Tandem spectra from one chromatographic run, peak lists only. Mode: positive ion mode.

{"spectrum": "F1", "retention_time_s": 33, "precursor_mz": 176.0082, "mz": [90.987,97.995,98.987,99.991,101.004,107.001,107.997,108.995,116.006,117.003,118.002,125.011,126.008,130.062,134.983,137.000,137.997,138.995,140.011,146.007,147.006,148.003], "height": [0.034,0.429,0.058,0.034,0.041,0.664,0.072,0.045,1.000,0.153,0.030,0.119,0.035,0.022,0.033,0.479,0.150,0.035,0.034,0.624,0.128,0.024]}

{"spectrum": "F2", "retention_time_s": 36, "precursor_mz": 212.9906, "mz": [97.995,107.000,108.993,116.005,117.002,117.999,118.952,125.007,134.968,136.848,136.916,137.001,137.995,138.871,138.994,146.005,146.054,147.001,155.006,159.007,176.006,177.007], "height": [0.155,0.292,0.022,0.461,0.050,0.043,0.023,0.078,0.022,0.025,0.031,0.810,0.032,0.034,0.021,1.000,0.038,0.022,0.026,0.026,0.372,0.020]}

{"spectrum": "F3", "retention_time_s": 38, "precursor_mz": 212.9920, "mz": [97.993,98.985,99.996,106.999,107.988,108.987,116.006,125.011,135.015,136.965,137.001,137.998,139.150,145.973,146.006,147.003,155.010,176.008], "height": [0.072,0.030,0.033,0.251,0.027,0.024,0.571,0.116,0.035,0.031,0.851,0.057,0.024,0.027,1.000,0.027,0.031,0.349]}

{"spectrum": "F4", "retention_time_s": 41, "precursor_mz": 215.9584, "mz": [97.993,98.993,99.990,106.998,107.999,108.996,115.878,116.004,117.004,117.999,119.016,125.007,126.009,137.001,137.181,137.996,138.993,139.997,140.014,142.112,145.065,146.006,147.005,148.005,156.012,176.008,177.003,178.006], "height": [0.191,0.067,0.027,0.408,0.059,0.070,0.026,0.524,0.089,0.049,0.030,0.074,0.042,0.909,0.024,0.119,0.057,0.025,0.029,0.027,0.032,1.000,0.161,0.047,0.030,0.341,0.091,0.049]}

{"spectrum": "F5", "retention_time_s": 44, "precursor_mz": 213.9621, "mz": [89.984,97.994,98.983,106.970,106.998,107.985,108.991,116.006,117.003,117.996,125.007,126.010,136.889,136.910,137.001,137.999,138.934,138.995,139.040,140.019,146.007,147.005,155.018,176.008,177.006], "height": [0.023,0.351,0.030,0.023,0.374,0.050,0.028,0.668,0.058,0.023,0.054,0.053,0.040,0.026,0.752,0.063,0.026,0.028,0.024,0.044,1.000,0.156,0.023,0.229,0.041]}

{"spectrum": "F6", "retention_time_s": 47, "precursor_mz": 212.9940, "mz": [97.994,99.990,107.000,107.998,116.004,117.006,125.013,126.999,134.983,137.001,137.996,146.007,147.007,176.008], "height": [0.187,0.032,0.396,0.024,0.646,0.034,0.150,0.036,0.029,0.512,0.031,1.000,0.062,0.283]}

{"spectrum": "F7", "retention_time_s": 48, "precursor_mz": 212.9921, "mz": [97.994,107.001,107.987,116.005,118.005,125.009,134.970,137.000,146.006,147.007,176.008], "height": [0.163,0.376,0.062,0.747,0.039,0.119,0.034,1.000,0.901,0.085,0.387]}

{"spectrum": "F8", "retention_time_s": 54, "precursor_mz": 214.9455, "mz": [90.977,97.994,98.980,98.995,99.993,100.987,106.999,107.996,108.996,116.005,117.002,117.999,118.940,125.009,126.009,134.981,136.081,136.999,138.002,138.996,140.010,146.007,147.004,148.001,155.006,176.010,177.004,178.005], "height": [0.029,0.366,0.026,0.049,0.052,0.035,0.490,0.090,0.051,0.649,0.104,0.036,0.024,0.113,0.034,0.027,0.026,0.916,0.226,0.046,0.029,1.000,0.231,0.027,0.029,0.295,0.096,0.032]}

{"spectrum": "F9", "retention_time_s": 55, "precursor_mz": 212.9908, "mz": [97.964,97.994,98.985,107.001,107.992,108.987,116.005,117.007,119.925,125.014,134.982,137.000,138.003,146.006,147.002,153.044,155.008,176.007,184.032], "height": [0.046,0.240,0.035,0.431,0.060,0.071,0.783,0.044,0.042,0.104,0.066,0.865,0.037,1.000,0.031,0.069,0.062,0.241,0.034]}

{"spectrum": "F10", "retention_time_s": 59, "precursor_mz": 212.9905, "mz": [97.993,99.992,106.961,107.000,108.996,116.004,116.999,118.004,125.010,126.015,134.973,136.999,146.007,147.002,176.007,176.060], "height": [0.269,0.048,0.044,0.393,0.044,0.843,0.043,0.050,0.264,0.057,0.090,0.710,1.000,0.133,0.489,0.057]}

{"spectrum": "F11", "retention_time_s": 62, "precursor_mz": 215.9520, "mz": [89.975,90.983,97.994,98.996,99.986,107.000,108.987,109.989,116.005,117.004,117.998,125.005,125.145,126.009,137.001,137.042,137.120,138.000,138.994,140.012,145.908,146.007,147.005,147.995,158.950,176.010,177.000,178.005], "height": [0.043,0.060,0.220,0.036,0.034,0.267,0.030,0.034,0.817,0.121,0.051,0.062,0.042,0.028,0.941,0.054,0.031,0.189,0.095,0.054,0.034,1.000,0.239,0.057,0.059,0.244,0.146,0.034]}

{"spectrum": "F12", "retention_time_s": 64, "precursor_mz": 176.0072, "mz": [89.975,90.979,97.995,98.990,99.989,100.999,106.906,106.999,107.031,107.997,109.000,109.989,116.005,117.002,118.003,119.001,125.010,137.000,137.997,139.067,140.005,146.006,147.004], "height": [0.022,0.029,0.301,0.053,0.036,0.070,0.021,0.538,0.022,0.084,0.031,0.028,1.000,0.123,0.038,0.023,0.085,0.462,0.064,0.026,0.038,0.655,0.138]}

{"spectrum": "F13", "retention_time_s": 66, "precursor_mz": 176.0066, "mz": [89.978,90.986,97.995,98.989,99.994,101.002,107.000,108.001,108.994,116.005,116.085,117.005,118.001,118.947,125.008,126.008,137.001,137.995,138.998,140.009,146.005,147.002,148.002,155.010], "height": [0.034,0.057,0.323,0.105,0.032,0.041,0.808,0.084,0.089,1.000,0.028,0.107,0.055,0.026,0.159,0.034,0.491,0.129,0.080,0.042,0.778,0.071,0.027,0.030]}

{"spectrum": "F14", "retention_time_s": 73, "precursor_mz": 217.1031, "mz": [97.993,98.985,99.986,106.998,116.004,117.003,118.006,125.011,126.008,137.001,137.997,139.001,139.079,140.005,140.999,146.005,147.007,158.015,158.954,159.005,176.005,177.008,177.999], "height": [0.305,0.050,0.075,0.560,0.646,0.208,0.053,0.108,0.063,0.863,0.219,0.050,0.067,0.069,0.097,1.000,0.332,0.076,0.093,0.066,0.287,0.149,0.069]}

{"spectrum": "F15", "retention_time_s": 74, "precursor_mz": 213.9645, "mz": [97.993,98.987,99.992,107.000,107.037,107.994,108.990,116.005,117.004,125.012,136.922,137.000,137.998,146.006,147.006,176.008,177.006], "height": [0.146,0.046,0.070,0.424,0.037,0.037,0.041,0.684,0.083,0.227,0.039,0.753,0.114,1.000,0.137,0.268,0.034]}

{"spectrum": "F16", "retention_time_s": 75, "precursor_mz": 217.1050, "mz": [97.995,98.988,99.990,107.000,107.993,108.992,110.009,116.005,117.005,117.997,125.009,137.000,137.999,138.993,140.013,141.001,141.052,143.984,146.007,147.006,148.001,149.012,158.028,158.995,176.011,177.004,197.038,201.001], "height": [0.120,0.058,0.054,0.442,0.068,0.076,0.061,0.565,0.085,0.062,0.092,0.687,0.283,0.046,0.245,0.063,0.092,0.045,1.000,0.319,0.103,0.061,0.064,0.044,0.349,0.113,0.072,0.046]}

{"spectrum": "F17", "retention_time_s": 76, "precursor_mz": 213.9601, "mz": [97.992,98.996,107.001,107.996,108.992,116.005,116.999,125.014,137.002,138.000,139.001,146.006,147.003,176.011,177.007], "height": [0.105,0.049,0.728,0.055,0.098,0.656,0.090,0.077,0.750,0.141,0.074,1.000,0.284,0.586,0.103]}

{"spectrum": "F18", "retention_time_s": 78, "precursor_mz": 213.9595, "mz": [90.984,97.994,98.992,107.000,107.992,109.001,116.005,117.004,118.006,125.010,137.000,137.999,139.998,146.006,147.007,152.989,155.005,176.007,177.003], "height": [0.057,0.119,0.070,0.203,0.064,0.062,0.459,0.059,0.033,0.034,0.814,0.119,0.030,1.000,0.203,0.034,0.032,0.237,0.059]}

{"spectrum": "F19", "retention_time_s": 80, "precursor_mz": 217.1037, "mz": [90.988,97.994,98.984,99.983,107.000,107.994,108.991,110.007,116.004,117.001,117.994,125.011,126.015,137.000,137.028,137.997,138.997,140.005,141.051,146.006,147.002,147.997,158.959,175.976,176.007,177.007,178.003,179.001], "height": [0.113,0.244,0.061,0.074,0.466,0.155,0.060,0.062,0.541,0.055,0.056,0.156,0.138,0.674,0.055,0.243,0.160,0.211,0.061,1.000,0.258,0.075,0.058,0.070,0.281,0.135,0.057,0.068]}

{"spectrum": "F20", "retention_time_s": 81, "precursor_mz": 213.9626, "mz": [97.995,98.987,99.989,106.998,107.990,116.006,117.004,118.000,125.006,126.019,134.972,136.922,136.968,137.000,137.046,138.000,146.006,147.003,176.009,177.002], "height": [0.141,0.038,0.044,0.351,0.036,0.528,0.061,0.034,0.071,0.045,0.032,0.035,0.037,0.807,0.042,0.160,1.000,0.197,0.257,0.066]}

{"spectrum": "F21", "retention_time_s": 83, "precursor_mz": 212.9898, "mz": [90.991,97.995,107.001,116.005,125.009,136.999,137.103,138.001,146.006,147.013,176.007], "height": [0.067,0.127,0.373,0.515,0.098,0.728,0.046,0.067,1.000,0.055,0.291]}

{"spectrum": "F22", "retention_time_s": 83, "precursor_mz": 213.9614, "mz": [89.979,97.995,99.992,107.000,107.998,108.996,116.006,117.004,125.010,136.999,137.995,138.997,145.977,146.006,147.006,176.008,177.006], "height": [0.079,0.222,0.068,0.391,0.049,0.034,0.430,0.034,0.071,0.815,0.141,0.034,0.037,1.000,0.117,0.345,0.056]}

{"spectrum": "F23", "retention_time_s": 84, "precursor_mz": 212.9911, "mz": [97.996,99.990,107.000,116.005,117.009,125.011,131.033,137.000,137.996,146.007,146.082,147.005,155.012,176.004,183.036], "height": [0.310,0.057,0.404,0.646,0.064,0.165,0.065,0.929,0.052,1.000,0.047,0.111,0.059,0.383,0.067]}

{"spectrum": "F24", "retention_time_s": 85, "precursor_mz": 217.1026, "mz": [89.981,97.998,98.994,101.011,107.002,108.994,110.012,111.862,116.004,117.000,125.011,125.974,136.878,136.999,137.996,138.997,140.006,140.995,141.052,146.006,147.004,148.006,154.998,159.005,176.008,177.006,178.004,196.954], "height": [0.060,0.143,0.068,0.098,0.498,0.056,0.069,0.064,0.509,0.123,0.071,0.098,0.055,0.697,0.155,0.221,0.129,0.179,0.065,1.000,0.465,0.139,0.059,0.061,0.421,0.118,0.169,0.083]}

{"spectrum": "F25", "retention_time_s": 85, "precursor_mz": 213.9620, "mz": [97.992,98.997,107.000,107.993,108.997,116.006,117.002,125.012,134.978,136.945,137.001,137.995,139.039,146.007,147.005,155.014,176.010,177.011], "height": [0.061,0.058,0.131,0.030,0.033,0.400,0.068,0.146,0.027,0.034,0.366,0.058,0.029,1.000,0.103,0.030,0.253,0.060]}

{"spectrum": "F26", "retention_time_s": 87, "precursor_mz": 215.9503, "mz": [66.077,97.995,98.993,107.000,108.000,108.991,116.005,116.998,117.995,125.012,134.967,137.000,137.066,138.000,138.998,140.012,146.007,147.004,147.999,159.013,176.007,177.003], "height": [0.040,0.076,0.036,0.348,0.080,0.028,0.549,0.054,0.038,0.054,0.026,0.642,0.030,0.145,0.029,0.082,1.000,0.227,0.029,0.045,0.240,0.056]}

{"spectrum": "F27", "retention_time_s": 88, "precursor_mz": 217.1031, "mz": [97.996,98.994,99.993,107.000,107.991,116.004,117.003,117.998,120.991,125.012,136.927,137.002,137.944,137.997,138.994,140.007,140.992,141.042,146.006,147.002,157.010,158.957,168.949,176.009,177.007], "height": [0.168,0.080,0.059,0.207,0.116,0.566,0.197,0.168,0.056,0.095,0.078,0.874,0.075,0.242,0.065,0.106,0.114,0.058,1.000,0.279,0.087,0.092,0.057,0.299,0.147]}

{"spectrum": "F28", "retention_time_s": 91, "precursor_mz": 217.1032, "mz": [90.986,97.994,99.987,107.000,107.999,116.005,117.002,118.004,125.010,136.999,137.999,138.997,140.007,140.996,141.048,146.006,147.004,148.005,158.950,176.006,177.006,178.010,201.000], "height": [0.060,0.457,0.085,0.311,0.054,0.230,0.169,0.094,0.063,0.580,0.249,0.151,0.189,0.172,0.058,1.000,0.367,0.154,0.050,0.220,0.119,0.115,0.074]}

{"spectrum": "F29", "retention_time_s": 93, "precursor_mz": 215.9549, "mz": [90.983,97.996,99.991,107.000,107.996,108.996,116.005,116.066,117.005,118.002,125.006,137.000,138.000,138.978,139.002,140.011,145.848,146.007,147.005,147.999,158.999,176.007,177.009], "height": [0.070,0.183,0.070,0.278,0.082,0.048,0.506,0.058,0.066,0.045,0.078,0.677,0.137,0.036,0.035,0.038,0.041,1.000,0.208,0.111,0.053,0.351,0.043]}

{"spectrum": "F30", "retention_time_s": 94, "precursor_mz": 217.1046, "mz": [90.980,97.996,107.001,107.924,107.994,116.005,117.003,118.948,124.997,130.981,134.983,137.001,137.999,138.874,139.001,140.010,140.998,146.008,147.005,148.008,155.011,157.015,158.995,159.992,176.004,176.998,178.005], "height": [0.046,0.234,0.467,0.048,0.155,0.328,0.187,0.081,0.144,0.050,0.097,0.434,0.194,0.043,0.058,0.044,0.123,1.000,0.184,0.048,0.089,0.082,0.050,0.056,0.186,0.044,0.048]}

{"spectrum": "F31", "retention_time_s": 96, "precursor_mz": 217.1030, "mz": [90.984,97.996,98.990,99.985,106.999,108.996,116.003,117.002,125.012,126.004,136.999,137.999,139.001,140.998,141.059,143.979,145.974,146.005,147.001,148.004,158.952,158.998,176.008,177.013,178.002,201.002,217.104], "height": [0.063,0.238,0.060,0.051,0.319,0.067,0.445,0.109,0.212,0.075,0.965,0.213,0.133,0.047,0.049,0.056,0.053,1.000,0.234,0.078,0.089,0.072,0.321,0.183,0.057,0.050,0.099]}

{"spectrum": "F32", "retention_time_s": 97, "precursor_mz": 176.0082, "mz": [97.996,98.988,99.988,101.003,107.000,107.994,108.997,116.005,117.003,117.874,118.000,121.832,125.011,126.007,136.913,137.002,137.084,138.002,138.996,139.057,140.008,146.006,147.004], "height": [0.237,0.066,0.053,0.022,0.548,0.028,0.092,1.000,0.097,0.026,0.049,0.023,0.148,0.024,0.025,0.598,0.027,0.068,0.024,0.029,0.046,0.582,0.209]}

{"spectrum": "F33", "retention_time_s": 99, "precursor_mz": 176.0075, "mz": [89.976,90.980,93.946,97.995,98.083,98.990,101.008,106.999,107.998,108.994,110.005,116.005,117.004,117.993,125.012,126.008,137.000,137.037,138.000,139.000,140.003,146.006,147.003,148.004,155.014], "height": [0.030,0.034,0.030,0.457,0.027,0.097,0.062,0.720,0.190,0.048,0.034,1.000,0.145,0.047,0.160,0.047,0.607,0.031,0.121,0.056,0.029,0.807,0.126,0.038,0.033]}

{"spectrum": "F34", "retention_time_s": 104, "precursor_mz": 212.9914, "mz": [97.994,107.001,116.003,116.996,124.982,125.013,137.002,137.998,146.006,152.973,176.006], "height": [0.172,0.272,0.440,0.062,0.077,0.083,1.000,0.111,0.924,0.053,0.336]}

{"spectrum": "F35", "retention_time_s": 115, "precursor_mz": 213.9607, "mz": [97.995,98.988,99.985,106.999,108.996,116.004,117.003,125.006,136.864,136.938,137.000,137.064,137.993,138.983,146.007,146.040,147.002,176.007,177.001], "height": [0.210,0.069,0.046,0.129,0.055,0.593,0.082,0.042,0.060,0.066,0.647,0.043,0.073,0.036,1.000,0.040,0.257,0.287,0.055]}

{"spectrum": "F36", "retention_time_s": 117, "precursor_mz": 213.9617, "mz": [97.995,98.989,107.000,108.992,116.005,116.999,125.009,136.998,137.054,138.002,146.005,147.005,176.004,177.000], "height": [0.088,0.090,0.255,0.063,0.372,0.109,0.049,0.608,0.044,0.100,1.000,0.136,0.292,0.051]}

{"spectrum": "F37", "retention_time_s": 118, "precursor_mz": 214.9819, "mz": [97.995,99.991,107.000,107.994,116.005,117.000,118.001,126.009,136.999,137.037,137.998,145.939,146.007,147.006,147.997,155.003,176.008,177.003], "height": [0.221,0.046,0.243,0.056,0.553,0.121,0.139,0.045,0.822,0.050,0.207,0.057,1.000,0.162,0.094,0.068,0.342,0.048]}

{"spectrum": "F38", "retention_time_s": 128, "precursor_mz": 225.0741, "mz": [107.054,111.050,119.004,125.024,135.046,139.071,143.027,146.981,147.054,151.070,153.056,154.992,155.069,158.960,161.050,165.047,167.068,169.006,169.053,179.067,181.049,182.057,183.073,187.022,188.020,207.062,223.064,225.072], "height": [0.083,0.046,0.051,0.135,0.049,0.052,0.056,0.050,0.053,0.136,0.125,0.110,0.070,0.046,0.047,0.050,0.189,0.056,0.045,0.046,0.082,0.090,0.128,0.074,0.077,0.180,0.046,1.000]}

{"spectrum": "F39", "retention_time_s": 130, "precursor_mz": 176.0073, "mz": [90.987,97.994,98.986,107.000,107.995,109.000,116.006,117.003,118.010,125.008,126.012,134.974,137.000,137.995,138.998,139.989,146.006,147.005,157.998,158.996], "height": [0.052,0.445,0.081,0.878,0.125,0.038,1.000,0.088,0.083,0.103,0.055,0.048,0.360,0.043,0.054,0.072,0.696,0.190,0.043,0.046]}

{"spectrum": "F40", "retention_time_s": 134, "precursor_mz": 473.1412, "mz": [193.072,225.059,247.055,248.058,249.073,250.078,251.071,252.085,265.069,266.076,267.072,316.918,335.017], "height": [0.054,0.066,0.535,0.132,1.000,0.410,0.085,0.045,0.073,0.046,0.076,0.049,0.048]}

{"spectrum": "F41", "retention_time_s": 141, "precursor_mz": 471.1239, "mz": [179.073,184.961,191.079,207.063,225.060,245.037,246.106,247.057,248.059,249.068,250.072,251.070,257.072,265.061,267.077,273.064,313.039,360.101,395.061], "height": [0.069,0.040,0.073,0.078,0.046,0.040,0.045,1.000,0.154,0.635,0.081,0.070,0.035,0.118,0.064,0.073,0.047,0.049,0.057]}

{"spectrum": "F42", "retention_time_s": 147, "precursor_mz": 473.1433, "mz": [162.977,189.058,207.062,247.058,248.061,248.157,249.072,250.077,251.084,252.085,256.892,257.080,265.062,266.077,267.078,268.080,335.055,365.018,395.023,395.053], "height": [0.053,0.033,0.054,0.767,0.295,0.035,1.000,0.137,0.186,0.056,0.034,0.037,0.066,0.056,0.054,0.030,0.047,0.046,0.042,0.036]}

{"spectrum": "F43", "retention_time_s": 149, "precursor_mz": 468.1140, "mz": [161.997,162.972,194.014,203.032,207.061,212.036,221.031,225.067,227.091,237.038,245.040,247.056,248.061,262.041,263.066,265.069,297.045,306.053,327.031,328.053,347.059,355.084,356.084,357.064,365.071,389.068,423.034,461.097], "height": [0.033,0.049,0.028,0.026,0.114,0.028,0.025,0.041,0.025,0.043,0.055,1.000,0.052,0.032,0.056,0.135,0.025,0.031,0.056,0.032,0.030,0.033,0.092,0.060,0.036,0.042,0.047,0.026]}

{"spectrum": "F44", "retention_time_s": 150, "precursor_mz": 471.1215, "mz": [167.057,189.050,207.060,225.070,247.055,248.060,249.070,250.078,265.070,266.064,267.081,281.035,356.083,357.072,366.082], "height": [0.023,0.026,0.039,0.023,1.000,0.116,0.317,0.046,0.043,0.027,0.042,0.023,0.024,0.029,0.031]}

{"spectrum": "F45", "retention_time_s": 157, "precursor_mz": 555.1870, "mz": [207.065,225.080,227.069,247.057,249.069,291.086,301.102,313.100,327.092,329.100,330.106,331.113,332.123,333.110,349.106], "height": [0.076,0.049,0.050,0.171,0.084,0.078,0.097,0.062,0.055,0.673,0.185,1.000,0.141,0.052,0.050]}

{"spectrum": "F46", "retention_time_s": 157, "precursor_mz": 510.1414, "mz": [168.073,179.069,207.065,208.073,209.080,212.036,221.039,222.047,225.080,227.092,234.041,246.053,262.046,263.058,271.094,281.024,283.043,287.043,287.064,289.102,291.082,299.044,301.047,356.085,366.090,389.101,399.120,505.096], "height": [0.112,0.132,1.000,0.241,0.192,0.133,0.121,0.124,0.216,0.140,0.152,0.117,0.122,0.113,0.114,0.132,0.125,0.147,0.126,0.139,0.382,0.242,0.129,0.193,0.141,0.114,0.175,0.149]}

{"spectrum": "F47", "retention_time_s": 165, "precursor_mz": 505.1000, "mz": [151.073,167.074,179.071,207.065,208.070,219.002,225.069,236.997,237.045,251.023,274.078,278.058,281.032,283.051,292.063,299.032,356.079,357.062,357.091,365.082,393.093,395.079,396.084,468.122,487.068,488.113,489.085,505.105], "height": [0.103,0.085,0.134,1.000,0.181,0.103,0.116,0.129,0.089,0.092,0.108,0.092,0.104,0.094,0.161,0.106,0.327,0.087,0.188,0.110,0.084,0.158,0.126,0.105,0.165,0.127,0.114,0.255]}

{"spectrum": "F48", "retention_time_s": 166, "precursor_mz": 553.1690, "mz": [139.037,151.077,207.070,214.954,225.071,247.053,249.071,265.050,265.072,270.125,288.082,299.018,299.058,311.075,313.099,325.158,327.079,329.099,330.107,331.114,332.120,333.135,334.259,336.100,347.089,439.121,440.124,441.117], "height": [0.038,0.038,0.103,0.043,0.066,0.205,0.106,0.055,0.052,0.047,0.066,0.035,0.032,0.048,0.035,0.084,0.051,0.945,0.136,1.000,0.176,0.057,0.042,0.045,0.047,0.050,0.064,0.049]}

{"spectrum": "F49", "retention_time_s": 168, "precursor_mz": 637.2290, "mz": [207.065,209.089,225.078,231.098,245.114,311.097,314.113,325.157,329.103,330.085,331.115,332.117,333.118,349.124,411.079,501.565,515.116], "height": [0.086,0.061,0.044,0.043,0.045,0.066,0.042,0.055,0.692,0.151,1.000,0.238,0.056,0.061,0.086,0.063,0.075]}

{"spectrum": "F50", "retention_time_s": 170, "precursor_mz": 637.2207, "mz": [191.071,207.066,225.076,263.076,291.076,329.099,330.099,331.115,332.116,337.010,372.132,377.092,411.145,428.134], "height": [0.044,0.044,0.046,0.050,0.042,1.000,0.113,0.323,0.081,0.042,0.042,0.049,0.056,0.064]}

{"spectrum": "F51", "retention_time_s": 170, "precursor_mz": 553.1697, "mz": [178.001,229.069,238.067,245.029,247.059,249.074,263.020,264.072,269.118,271.086,281.067,289.100,291.069,299.077,303.044,327.089,328.952,329.098,330.097,331.108,332.004,332.104,347.120,349.015,439.095,439.138,441.119,477.081], "height": [0.078,0.065,0.068,0.055,0.066,0.104,0.072,0.058,0.048,0.044,0.050,0.044,0.231,0.068,0.057,0.050,0.070,1.000,0.285,0.307,0.066,0.130,0.067,0.070,0.077,0.087,0.059,0.046]}

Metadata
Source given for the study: Fungi
Instrument: maXis
Study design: A collection of fungal isolates from varied environments profiled by LC-MS on a maXis instrument for the GNPS platform.
Run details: method: maXis
Title: Fungi Collection
